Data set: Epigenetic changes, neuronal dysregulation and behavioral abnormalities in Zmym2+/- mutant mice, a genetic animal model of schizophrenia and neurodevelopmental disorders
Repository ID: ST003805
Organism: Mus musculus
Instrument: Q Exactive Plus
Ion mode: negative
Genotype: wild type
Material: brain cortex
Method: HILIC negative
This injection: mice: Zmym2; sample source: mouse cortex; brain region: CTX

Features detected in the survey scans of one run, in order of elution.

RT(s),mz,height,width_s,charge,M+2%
510,121.030,1.8e5,1,-,-
510,123.992,1.1e5,2,-,-
511,73.030,3.4e5,4,-,-
511,173.958,1.3e6,21,-,-
511,96.970,1.0e6,2,-,-
512,347.040,2.3e5,6,-,-
512,96.976,2.3e5,7,-,-
512,130.087,1.6e5,8,-,-
513,94.981,1.4e6,3,-,-
513,96.970,1.0e6,1,-,-
513,205.036,6.2e5,5,1,3
513,146.966,1.1e5,28,-,-
513,187.025,1.1e5,5,-,-
513,94.981,1.4e6,1,-,-
513,76.970,1.3e6,4,-,-
514,78.959,1.3e6,1,-,-
514,121.030,1.9e5,5,-,-
514,96.960,1.3e5,2,-,-
514,96.970,9.1e5,1,-,-
515,123.992,1.1e5,8,-,-
515,122.976,5.6e5,2,-,-
516,73.030,3.0e5,9,-,-
516,121.030,1.9e5,2,-,-
517,94.981,1.4e6,4,-,-
517,76.970,1.4e6,6,-,-
517,136.937,1.4e5,12,-,-
518,122.976,5.3e5,3,-,-
518,89.024,1.1e6,18,-,-
518,157.014,1.4e5,5,1,-
518,175.025,1.3e5,6,1,-
518,96.960,1.2e5,8,-,-
519,78.959,1.1e6,1,-,-
519,130.087,1.6e5,3,-,-
520,173.958,1.4e6,8,-,-
520,111.009,8.4e5,1,-,-
520,173.009,3.7e5,37,-,-
520,78.959,1.1e6,2,-,-
520,122.976,5.7e5,3,1,-
520,129.019,1.4e5,2,-,-
520,87.009,2.4e5,2,-,-
520,136.937,1.2e5,2,-,-
521,85.030,2.1e5,2,-,-
522,121.030,1.8e5,13,-,-
522,73.030,3.1e5,6,-,-
522,76.970,1.4e6,5,-,-
523,174.955,9.6e5,43,-,-
523,122.976,4.4e5,1,-,-
523,125.024,1.2e5,2,-,-
523,87.009,1.2e6,2,-,-
523,130.087,1.7e5,3,-,-
524,168.963,1.4e5,43,-,-
524,136.937,1.3e5,4,-,-
524,125.024,1.2e5,1,-,-
524,94.981,1.4e6,5,-,-
524,123.991,1.1e5,12,-,-
525,96.976,2.3e5,7,-,-
525,130.023,1.1e5,2,-,-
526,130.087,1.6e5,8,-,-
526,78.959,8.3e5,4,-,-
527,130.023,2.1e5,5,-,-
527,136.937,1.3e5,3,-,-
527,125.024,3.5e5,3,1,-
528,228.976,1.5e5,5,-,-
528,154.999,4.5e5,6,-,-
528,130.999,2.3e5,5,-,-
528,217.003,1.3e6,343,1,-
528,147.030,6.4e5,6,-,-
528,190.764,1.9e5,6,-,-
528,174.993,1.3e5,171,-,-
528,191.274,1.2e5,6,-,-
528,96.976,2.3e5,7,-,-
528,101.024,1.5e5,11,-,-
529,112.012,1.5e6,2,-,-
529,76.970,1.4e6,2,-,-
529,205.036,6.6e5,6,-,-
529,125.024,4.1e5,2,-,-
529,511.328,1.5e5,92,1,-
530,122.976,2.5e5,3,-,-
530,116.072,1.5e5,243,-,-
530,78.959,7.7e5,3,-,-
531,94.981,1.4e6,7,-,-
531,76.970,1.3e6,3,-,-
531,89.024,9.4e5,2,-,-
532,73.030,3.7e5,16,-,-
532,226.987,2.9e5,6,1,7
532,96.970,5.4e5,23,-,-
533,76.970,1.3e6,1,-,-
533,122.976,5.2e5,3,-,-
533,136.937,1.8e5,7,-,-
533,117.019,3.3e5,18,1,-
533,186.974,2.9e5,133,-,-
534,122.976,5.5e5,3,-,-
534,94.981,1.4e6,4,-,-
535,96.960,1.3e5,13,-,-
535,455.234,1.3e5,6,2,-
536,89.024,1.0e6,7,-,-
537,80.965,1.7e5,3,-,-
537,130.087,1.6e5,7,-,-
537,78.959,6.9e5,7,-,-
537,76.970,1.4e6,4,-,-
537,96.976,2.2e5,7,-,-
538,122.976,5.1e5,5,-,-
538,129.019,1.1e6,5,1,-
538,173.009,6.0e5,7,-,-
539,80.965,3.5e5,2,-,-
539,130.087,1.5e5,2,-,-
539,96.960,1.3e5,6,-,-
540,152.987,1.4e6,5,1,4
540,198.972,1.8e5,5,-,-
540,136.937,1.5e5,11,-,-
540,80.965,4.3e5,2,-,-
541,96.976,2.1e5,4,-,-
541,197.980,1.7e5,6,-,-
541,139.015,3.9e5,8,-,-
542,78.959,5.6e5,1,-,-
542,96.960,1.5e5,2,-,-
542,172.950,1.2e5,7,-,-
542,140.986,1.1e5,13,-,-
543,78.959,6.4e5,2,-,-
543,73.030,3.1e5,9,-,-
543,121.030,1.8e5,11,-,-
543,122.976,5.6e5,3,-,-
543,94.981,1.3e6,2,-,-
544,80.965,1.2e5,5,-,-
544,96.976,2.2e5,1,-,-
544,94.981,1.3e6,2,-,-
544,76.970,1.3e6,2,-,-
545,78.959,5.8e5,2,-,-
545,122.976,5.1e5,1,-,-
545,139.015,3.6e5,41,-,-
545,96.976,1.9e5,1,-,-
546,89.024,1.0e6,9,-,-
546,112.052,1.2e5,127,-,-
546,96.976,1.8e5,3,-,-
547,122.976,6.2e5,2,1,-
547,96.960,1.4e5,4,-,-
547,224.971,1.2e5,5,-,-
548,76.970,1.4e6,3,-,-
548,136.937,1.5e5,4,-,-
550,96.960,1.4e5,3,-,-
551,96.976,2.0e5,3,-,-
551,76.970,1.2e6,1,-,-
551,122.976,5.1e5,3,-,-
552,76.970,1.3e6,1,-,-
552,96.970,3.5e5,1,-,-
553,122.976,5.6e5,3,1,-
553,96.976,1.9e5,1,-,-
553,78.959,5.0e5,16,-,-
553,172.966,1.3e5,31,-,-
553,121.030,1.8e5,25,-,-
553,168.963,1.3e5,69,-,-
553,172.950,1.3e5,15,-,-
554,96.960,1.5e5,3,-,-
554,73.030,3.1e5,17,-,-
554,172.951,1.4e5,8,-,-
555,94.981,1.5e6,3,-,-
555,76.970,1.3e6,4,-,-
555,96.960,1.5e5,3,-,-
556,96.970,3.2e5,1,-,-
556,130.087,1.5e5,10,-,-
556,140.986,1.2e5,6,-,-
556,96.976,2.0e5,3,-,-
556,201.026,1.2e5,210,-,-
557,122.976,5.1e5,3,-,-
557,94.981,1.5e6,3,-,-
558,89.024,1.1e6,18,-,-
558,96.976,2.2e5,1,-,-
559,96.976,1.9e5,2,-,-
559,130.087,1.6e5,2,1,-
559,140.986,1.1e5,7,-,-
560,172.951,1.3e5,7,-,-
561,94.981,1.4e6,3,-,-
561,96.976,1.9e5,3,-,-
562,76.970,1.3e6,2,-,-
562,96.960,1.7e5,7,-,-
563,94.981,1.4e6,2,-,-
563,122.976,5.0e5,1,-,-
563,96.970,2.7e5,3,1,-
564,76.970,1.3e6,3,-,-
564,130.087,1.7e5,11,-,-
565,96.976,1.9e5,3,-,-
565,136.937,1.7e5,16,-,-
566,122.976,6.1e5,3,-,-
566,136.937,1.7e5,4,-,-
567,96.960,1.8e5,3,-,-
568,96.976,2.1e5,4,-,-
568,89.024,1.1e6,6,-,-
568,140.986,1.2e5,3,-,-
568,122.976,5.6e5,3,-,-
568,78.959,3.7e5,7,-,-
568,96.970,2.7e5,11,-,-
568,96.960,1.7e5,6,-,-
570,136.937,1.7e5,3,-,-
570,140.986,1.2e5,3,-,-
572,96.977,1.7e5,3,-,-
572,426.023,1.1e5,6,1,-
572,172.951,1.4e5,5,-,-
574,76.970,1.4e6,3,-,-
574,73.030,2.8e5,16,-,-
574,117.019,1.6e5,94,-,-
